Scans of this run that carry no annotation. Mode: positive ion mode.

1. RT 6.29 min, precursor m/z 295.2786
116.0600	44
121.0995	41
123.1333	28
151.1121	33
158.9600	39
160.1342	71
179.1373	34
183.0034	25
241.1781	27
245.0654	41
250.2159	33
251.1453	15
257.2614	33
259.2086	28
277.2177	40
277.2300	50
278.2193	36
293.2092	35
293.2386	100

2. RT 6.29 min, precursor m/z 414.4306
132.1020	68
207.1727	78
272.1378	83
278.8616	15
281.2379	72
295.2536	55
310.9757	86
311.2881	52
328.0996	52
355.2138	29
367.1855	68
369.1975	60
371.1594	100
372.1663	77
392.2203	17
393.1706	45
394.3313	60
396.2657	62
400.2523	37
412.3479	54
414.4313	62

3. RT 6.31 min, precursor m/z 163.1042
105.0299	100
124.9637	25
143.0007	29
143.9516	33

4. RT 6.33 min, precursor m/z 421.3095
146.9777	18
183.1135	26
235.1655	15
270.9800	13
288.1712	13
294.9695	18
309.0695	20
321.1444	15
339.1578	15
341.2663	100
342.2704	39
342.6515	26
365.1290	15
366.1372	15
372.3501	14
375.2776	21
381.1786	14
401.2555	22
402.2765	25
403.2228	16
419.1829	17
419.2526	21

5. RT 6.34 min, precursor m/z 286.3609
170.1244	53
181.9898	85
184.0382	53
201.1765	23
243.8766	37
253.1607	71
267.1224	52
271.1766	55
271.1995	100
284.1625	22
284.2598	33
284.2937	59
284.3269	33
284.3571	44

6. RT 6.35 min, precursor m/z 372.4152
109.1002	6
163.0726	5
176.0983	6
220.8749	5
237.1132	5
247.2378	5
250.0300	6
251.2459	6
275.2680	5
283.0669	6
283.2625	100
284.2645	22
284.3303	8
285.2758	11
329.1814	4
337.3137	5
353.2661	5
354.3323	13
355.3410	6
370.1688	5
370.3429	5
370.7892	5

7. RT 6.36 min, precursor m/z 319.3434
206.9806	48
245.9817	61
300.2211	75
301.2113	75
303.2314	64
317.1225	100
317.1814	80

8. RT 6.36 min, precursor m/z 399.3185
109.1147	20
117.0975	12
151.0939	43
175.8132	13
186.9813	15
199.0703	31
231.0766	13
267.3339	13
283.2614	36
284.2700	13
293.1884	17
299.1518	21
299.1573	12
300.1762	14
305.9608	11
319.2823	100
320.2914	23
324.1826	15
364.9999	13
369.1933	18
380.2780	14
397.3196	10

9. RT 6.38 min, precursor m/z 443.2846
97.0612	97
147.0140	75
194.1140	86
262.9572	51
277.0040	64
284.1998	59
287.1996	54
338.2025	54
357.0724	70
363.2461	53
363.3145	58
363.3599	68
365.1371	73
365.1751	83
373.1342	56
383.1511	46
386.3005	100
387.1065	59
401.9338	49
405.6562	83
408.1687	56
423.2634	59

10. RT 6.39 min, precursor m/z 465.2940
133.0833	25
201.0385	25
210.9644	27
239.0537	25
365.1637	25
379.0688	25
383.1529	31
385.1907	25
385.2973	100
386.2938	37
387.3062	25
388.3054	29
403.1763	29
406.0570	27
419.1813	51
437.1748	27
440.1536	41
442.1948	46
444.2128	25
449.3099	30
458.1710	25
462.0986	27

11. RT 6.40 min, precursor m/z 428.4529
91.0547	5
99.0412	4
107.0832	4
109.0991	4
121.0950	4
123.1111	5
124.0733	5
159.1154	4
192.1864	5
239.2781	4
294.9490	6
309.1325	5
309.2781	100
310.2817	33
316.2218	4
351.2086	7
371.1647	8
387.1688	4
390.1342	4
392.2002	4
409.3469	4
411.3097	4

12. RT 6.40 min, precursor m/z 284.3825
125.0949	83
148.1111	57
153.1636	81
159.1305	58
163.1413	47
197.1081	92
237.2113	100
240.1561	83
243.1315	72
248.2399	77
273.9853	74
282.2807	58

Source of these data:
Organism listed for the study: Homo sapiens
Acquired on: maXis
Dataset: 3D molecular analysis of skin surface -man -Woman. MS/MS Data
